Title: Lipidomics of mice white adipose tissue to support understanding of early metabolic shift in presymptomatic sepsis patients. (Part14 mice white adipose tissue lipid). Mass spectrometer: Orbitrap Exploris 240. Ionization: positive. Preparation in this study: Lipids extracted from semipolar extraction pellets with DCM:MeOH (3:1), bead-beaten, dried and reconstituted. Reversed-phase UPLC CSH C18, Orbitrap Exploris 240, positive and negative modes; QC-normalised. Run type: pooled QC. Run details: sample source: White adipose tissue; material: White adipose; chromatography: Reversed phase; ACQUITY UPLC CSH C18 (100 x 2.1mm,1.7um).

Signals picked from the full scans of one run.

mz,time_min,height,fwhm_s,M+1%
814.339,13.50,8.6e5,3,-
1025.262,13.50,6.3e5,4,-
1220.346,13.50,6.0e5,6,-
1118.222,13.51,6.4e6,5,96
1005.167,13.51,6.1e6,5,93
989.186,13.51,5.7e6,5,-
1176.291,13.51,5.4e6,5,87
1010.250,13.51,3.0e6,5,81
877.160,13.51,2.7e6,5,79
1175.284,13.51,2.6e6,6,-
1141.201,13.51,2.4e6,4,61
950.203,13.51,1.9e6,3,63
1180.296,13.51,1.5e6,5,-
985.370,13.51,1.5e6,3,-
1155.182,13.51,1.2e6,5,108
1118.348,13.51,9.9e5,11,40
1117.228,13.51,9.5e5,3,-
819.278,13.51,8.0e5,12,66
638.608,13.51,7.6e5,3,-
881.159,13.51,7.2e5,3,-
610.184,13.51,6.1e5,6,-
744.259,13.51,5.8e5,6,-
1084.344,13.52,5.4e6,3,102
802.248,13.52,2.6e6,3,51
1174.286,13.52,2.0e6,6,-
703.215,13.52,1.5e6,19,-
720.613,13.52,7.4e5,5,-
555.177,13.52,6.2e5,5,-
1059.257,13.53,6.5e6,7,-
1061.255,13.53,4.1e6,6,-
1284.275,13.53,3.2e6,7,120
634.541,13.53,2.1e6,5,53
1103.193,13.53,1.7e6,4,58
741.195,13.53,9.1e5,3,-
639.497,13.53,7.7e5,3,-
999.291,13.54,7.2e6,21,-
709.540,13.54,5.0e6,3,47
760.645,13.54,4.8e6,3,44
725.511,13.54,3.1e6,3,-
1002.287,13.54,2.5e6,11,-
1446.157,13.54,2.5e6,5,134
950.286,13.54,2.1e6,3,-
732.615,13.54,2.0e6,3,-
1341.336,13.54,2.0e6,5,106
746.630,13.54,1.9e6,3,41
949.198,13.54,1.4e6,6,-
1192.239,13.54,1.4e6,4,-
658.541,13.54,1.1e6,3,-
1374.359,13.54,7.6e5,3,-
1328.307,13.54,6.3e5,6,-
1387.193,13.55,4.4e6,3,102
945.200,13.55,3.6e6,3,85
624.557,13.55,2.9e6,3,39
1386.192,13.55,2.9e6,3,-
931.216,13.55,2.4e6,3,-
1296.344,13.55,2.0e6,4,111
1344.239,13.55,1.5e6,12,-
1340.335,13.55,1.3e6,4,-
1256.281,13.55,1.3e6,5,-
1055.357,13.55,1.3e6,3,-
636.593,13.55,1.2e6,3,-
1271.241,13.55,1.2e6,8,-
835.219,13.55,7.6e5,3,-
1326.306,13.55,6.1e5,8,-
1012.311,13.57,7.5e6,3,-
1060.255,13.57,6.5e6,6,-
1442.256,13.57,1.8e6,3,-
1402.300,13.57,1.1e6,6,62
728.585,13.57,8.2e5,3,-
1058.255,13.58,6.7e6,7,-
758.223,13.58,3.0e6,3,-
1062.255,13.58,2.3e6,5,49
1102.194,13.58,1.3e6,6,-
967.447,13.59,7.9e6,3,-
967.421,13.59,6.2e6,5,-
730.574,13.59,5.1e6,4,46
908.279,13.59,4.0e6,3,90
722.629,13.59,2.3e6,3,-
415.037,13.61,2.2e6,5,-
285.010,13.62,7.9e6,5,-
1187.353,13.62,5.5e6,4,-
1131.306,13.62,4.4e6,4,-
286.586,13.62,3.8e6,4,-
1370.363,13.62,3.7e6,6,-
286.837,13.62,3.6e6,4,-
445.120,13.62,3.6e6,5,-
227.452,13.62,3.2e6,4,-
300.061,13.62,2.4e6,5,-
283.030,13.62,2.0e6,7,-
223.064,13.62,2.0e6,7,-
281.051,13.62,1.7e6,5,-
344.977,13.62,1.5e6,7,-
1148.109,13.63,7.3e6,3,-
268.978,13.63,7.2e6,5,-
429.089,13.63,5.0e6,6,-
835.666,13.63,4.6e6,4,-
371.101,13.63,4.3e6,6,-
286.576,13.63,3.1e6,4,-
308.026,13.63,3.0e6,5,-
287.086,13.63,2.9e6,4,-
287.336,13.63,2.8e6,3,-
225.043,13.63,2.7e6,6,-
266.999,13.63,1.9e6,4,-
227.022,13.63,1.6e6,6,-
1371.363,13.64,6.1e6,5,100
1173.339,13.65,5.4e6,4,-
1254.282,13.65,4.4e6,8,-
1172.339,13.65,3.7e6,3,-
1160.342,13.65,3.2e6,4,-
818.194,13.66,4.6e6,3,66
817.193,13.66,4.2e6,3,-
982.331,13.66,3.9e6,4,-
972.304,13.66,2.2e6,3,-
890.233,13.66,2.2e6,2,-
696.240,13.66,1.6e6,3,-
1298.341,13.67,5.3e6,10,80
1119.224,13.67,5.0e6,7,85
980.333,13.67,5.0e6,4,-
929.270,13.67,4.4e6,3,-
1177.291,13.67,4.2e6,9,91
1296.343,13.67,3.6e6,10,-
809.651,13.67,2.6e6,3,-
1175.283,13.67,2.1e6,7,-
1157.183,13.67,1.9e6,3,-
1024.365,13.67,1.8e6,3,83
1117.230,13.67,1.6e6,3,-
852.251,13.67,1.3e6,15,-
1238.267,13.67,1.1e6,6,-
894.210,13.67,9.8e5,3,-
819.281,13.67,8.4e5,8,-
586.541,13.69,6.8e6,3,42
551.503,13.69,4.0e6,4,35
1160.003,13.69,3.8e6,3,-
722.629,13.69,3.0e6,5,47
954.302,13.69,2.9e6,3,-
607.470,13.69,2.4e6,3,-
1223.251,13.69,2.0e6,5,96
708.512,13.69,1.8e6,16,-
1155.186,13.69,1.3e6,3,102
629.195,13.69,1.2e6,12,-
1159.181,13.69,8.4e5,14,-
686.238,13.70,6.6e6,3,48
636.556,13.70,4.1e6,5,39
678.567,13.70,2.3e6,5,52
1085.345,13.70,2.1e6,3,102
1001.287,13.70,1.8e6,10,47
1084.343,13.70,1.7e6,3,-
641.513,13.70,1.4e6,3,63
692.619,13.70,1.3e6,3,-
1256.281,13.70,1.1e6,5,-
1266.342,13.70,7.9e5,7,-
710.609,13.70,7.0e5,3,-
666.567,13.71,8.0e6,4,40
909.280,13.71,3.3e6,8,-
671.523,13.71,3.3e6,3,40
751.526,13.71,2.6e6,5,44
1207.295,13.71,2.5e6,8,-
1341.336,13.71,2.3e6,11,-
758.629,13.71,2.2e6,4,45
708.614,13.71,1.3e6,4,-
687.497,13.71,1.3e6,3,-
912.273,13.71,1.1e6,7,-
1141.253,13.71,9.6e5,8,-
1323.325,13.71,9.6e5,3,128
565.567,13.71,5.8e5,3,-
1240.264,13.71,5.7e5,3,-
735.554,13.72,5.6e6,4,-
1297.343,13.72,4.7e6,10,-
786.660,13.72,2.8e6,4,-
1268.251,13.72,2.5e6,5,99
1186.018,13.72,2.5e6,3,65
1414.222,13.72,2.3e6,5,100
1429.239,13.72,2.2e6,5,121
1266.261,13.72,1.6e6,3,110
694.598,13.72,1.1e6,3,-
723.531,13.72,9.4e5,3,-
1254.197,13.72,6.5e5,12,-
1286.271,13.73,5.0e6,31,75
663.454,13.73,4.5e6,17,-
842.663,13.73,3.3e6,5,-
654.603,13.73,1.9e6,3,-
772.646,13.73,1.8e6,4,52
1174.284,13.73,1.5e6,7,-
800.662,13.73,1.3e6,3,34
1044.220,13.73,1.3e6,10,67
1403.301,13.73,1.2e6,6,50
756.590,13.73,6.7e5,4,-
665.460,13.73,6.3e5,12,-
1311.258,13.73,6.0e5,7,100
577.519,13.74,5.0e6,4,43
816.648,13.74,3.8e6,7,57
313.274,13.74,2.7e6,4,20
1400.303,13.74,1.0e6,9,-
679.482,13.74,1.0e6,3,-
1284.275,13.75,4.1e6,27,119
950.324,13.75,3.7e6,3,90
1324.172,13.75,3.6e6,3,-
1338.189,13.75,3.5e6,3,107
595.530,13.75,3.2e6,4,44
964.338,13.75,2.4e6,3,82
1345.240,13.75,2.3e6,15,93
1027.282,13.75,1.7e6,5,78
978.353,13.75,1.6e6,3,88
1077.303,13.75,1.6e6,9,-
704.213,13.75,1.2e6,16,-
778.231,13.75,1.1e6,14,-
685.499,13.75,1.0e6,3,-
1255.192,13.75,7.7e5,12,-
668.617,13.75,7.2e5,9,-
704.583,13.76,7.0e6,4,47
662.572,13.76,5.9e6,4,48
1325.174,13.76,4.8e6,3,-
718.598,13.76,4.7e6,4,56
1208.284,13.76,3.5e6,9,108
667.528,13.76,1.8e6,3,-
1206.294,13.76,1.8e6,7,-
746.630,13.76,1.6e6,5,-
681.484,13.76,1.5e6,14,-
760.644,13.76,1.5e6,5,-
1026.282,13.76,1.4e6,5,-
1319.074,13.76,1.3e6,3,-
923.412,13.76,1.3e6,3,-
703.215,13.76,1.3e6,16,-
709.540,13.76,1.2e6,3,-
723.555,13.76,1.1e6,3,-
774.658,13.76,1.0e6,5,-
1318.074,13.76,9.6e5,3,-
893.683,13.76,9.1e5,3,-
1192.238,13.76,9.0e5,13,-
1310.258,13.76,7.8e5,9,-
908.280,13.77,4.0e6,8,-
910.278,13.77,2.8e6,8,55
1238.053,13.77,2.6e6,3,90
1265.345,13.77,1.2e6,5,-
892.679,13.77,9.6e5,3,-
1118.345,13.77,9.2e5,7,-
1446.159,13.78,5.1e6,6,142
946.201,13.78,2.6e6,4,88
945.201,13.78,2.5e6,4,-
930.223,13.78,2.1e6,4,-
693.562,13.78,1.2e6,3,-
1132.274,13.79,7.6e6,6,102
1243.174,13.79,5.1e6,8,36
931.218,13.79,2.5e6,3,64
866.663,13.79,2.3e6,5,61
688.611,13.79,2.2e6,3,-
817.193,13.79,2.1e6,4,-
819.192,13.79,1.8e6,5,49
1042.226,13.79,1.6e6,8,86
1189.343,13.79,1.4e6,4,-
1402.304,13.79,1.1e6,10,-
950.282,13.79,1.1e6,3,-
848.272,13.79,1.0e6,6,83
1405.205,13.79,7.8e5,10,-
835.220,13.79,6.1e5,7,-
684.556,13.80,7.0e6,3,52
339.289,13.80,5.4e6,7,23
603.534,13.80,5.0e6,4,61
680.481,13.80,3.5e6,16,-
621.545,13.80,3.5e6,4,-
1023.219,13.80,2.5e6,3,99
666.604,13.80,2.5e6,5,-
680.619,13.80,2.4e6,5,47
664.458,13.80,2.2e6,19,-
818.195,13.80,2.1e6,5,-
689.512,13.80,1.8e6,3,-
1460.207,13.80,1.1e6,6,92
705.495,13.80,1.0e6,5,-
748.644,13.80,8.6e5,9,-
706.498,13.80,7.9e5,4,-
1155.183,13.80,7.7e5,8,77
1475.192,13.80,6.3e5,4,94
773.485,13.80,6.1e5,3,-
1223.330,13.82,2.9e6,4,94
1348.237,13.82,1.2e6,14,58
777.233,13.82,1.2e6,16,-
711.515,13.82,1.1e6,5,-
1101.302,13.82,9.0e5,7,-
1358.304,13.82,8.4e5,7,116
1027.214,13.82,6.0e5,3,-
1223.253,13.83,1.5e6,5,-
652.624,13.83,7.8e5,3,-
1207.322,13.84,1.9e6,3,-
1203.225,13.84,1.3e6,7,-
1426.225,13.84,1.2e6,3,-
1357.310,13.84,5.8e5,5,-
705.212,13.84,5.8e5,5,-
718.599,13.85,6.1e6,3,49
1143.221,13.85,4.5e6,3,78
1142.220,13.85,3.8e6,3,-
1371.164,13.85,3.2e6,4,97
1108.398,13.85,3.1e6,3,104
1428.227,13.85,2.4e6,4,80
1370.165,13.85,2.0e6,3,-
1427.224,13.85,1.7e6,4,-
594.582,13.85,1.7e6,3,49
666.639,13.85,1.6e6,5,39
949.201,13.85,1.4e6,4,-
1202.227,13.85,1.1e6,5,-
764.574,13.85,9.5e5,14,-
774.601,13.85,8.3e5,4,-
734.629,13.85,8.0e5,7,-
638.657,13.85,6.0e5,10,-
1278.223,13.86,6.5e6,5,111
1204.239,13.86,6.1e6,5,109
1220.256,13.86,5.4e6,6,70
1218.256,13.86,4.2e6,6,105
1258.107,13.86,3.2e6,4,99
1041.248,13.86,2.9e6,3,48
622.543,13.86,2.7e6,7,46
1257.106,13.86,2.2e6,5,-
810.681,13.86,1.8e6,3,44
1262.194,13.86,1.7e6,5,101
950.199,13.86,1.5e6,3,63
868.679,13.86,1.2e6,7,53
696.240,13.86,1.2e6,3,-
774.661,13.86,1.0e6,3,-
1083.185,13.86,9.4e5,4,73
832.663,13.86,8.9e5,3,-
1070.222,13.86,8.6e5,3,-
1197.137,13.86,8.4e5,4,110
1246.133,13.86,8.3e5,3,-
1306.252,13.86,8.0e5,3,105
1122.226,13.86,7.8e5,4,-
1096.217,13.86,6.7e5,5,-
555.177,13.86,6.3e5,11,-
670.242,13.86,6.2e5,5,-
1269.265,13.87,6.9e6,6,73
815.700,13.87,4.2e6,5,64
692.583,13.87,3.7e6,7,44
650.608,13.87,3.4e6,4,49
1158.363,13.87,3.4e6,5,111
1104.318,13.87,2.4e6,3,47
1039.251,13.87,2.3e6,3,99
632.599,13.87,1.6e6,4,51
672.590,13.87,1.1e6,3,-
697.538,13.87,9.0e5,7,-
750.558,13.87,6.6e5,14,-
1246.285,13.87,6.6e5,3,106
1360.299,13.87,6.3e5,9,-
1252.198,13.87,6.0e5,3,-
842.664,13.88,3.2e6,5,50
1324.322,13.88,3.1e6,7,70
1322.328,13.88,1.7e6,7,131
1052.209,13.88,1.6e6,3,-
1444.382,13.89,8.1e6,4,-
669.543,13.89,7.9e6,3,43
1054.221,13.89,3.6e6,3,87
1068.239,13.89,2.3e6,3,86
1210.271,13.89,2.2e6,5,-
789.685,13.89,1.9e6,3,53
784.665,13.89,1.4e6,3,-
1072.228,13.89,9.7e5,6,69
1478.247,13.89,9.1e5,3,62
709.515,13.89,6.3e5,5,-
698.255,13.90,6.3e6,3,70
685.515,13.90,2.8e6,3,41
722.528,13.90,1.6e6,7,-
1141.205,13.90,1.2e6,4,-
1193.239,13.90,9.7e5,13,-
1334.221,13.90,6.8e5,3,-
860.326,13.90,6.7e5,5,-
646.614,13.91,4.2e6,4,-
1342.336,13.91,2.9e6,3,-
1340.336,13.91,2.4e6,4,-
680.583,13.91,2.2e6,3,-
1388.284,13.91,1.7e6,3,-
1185.307,13.94,4.7e6,5,-
1186.305,13.95,7.9e6,4,72
203.086,13.95,6.9e6,6,-
1261.373,13.95,5.6e6,5,-
1221.109,13.95,5.4e6,3,-
1310.196,13.95,5.2e6,4,101
1247.359,13.95,5.1e6,4,-
1224.197,13.95,4.9e6,3,126
429.089,13.95,4.1e6,5,-
285.010,13.95,4.0e6,6,-
1205.325,13.95,4.0e6,4,117
1086.323,13.95,3.6e6,3,-
305.342,13.95,3.2e6,4,-
305.591,13.95,2.9e6,4,-
305.092,13.95,2.9e6,3,-
227.451,13.95,2.7e6,5,-
305.841,13.95,2.6e6,4,-
305.831,13.95,2.5e6,3,-
305.581,13.95,2.2e6,3,-
1116.244,13.96,7.7e6,4,-
355.070,13.96,6.7e6,6,30
1189.306,13.96,6.3e6,3,-
1174.302,13.96,6.0e6,5,66
1139.252,13.96,4.8e6,6,-
1172.306,13.96,4.7e6,4,107
1368.261,13.96,4.4e6,6,71
1087.324,13.96,4.1e6,3,76
225.043,13.96,1.8e6,6,-
1162.284,13.97,3.5e6,8,79
1366.260,13.97,3.4e6,5,82
1235.359,13.97,2.7e6,6,63
299.062,13.98,6.1e6,6,-
268.978,13.98,4.0e6,6,-
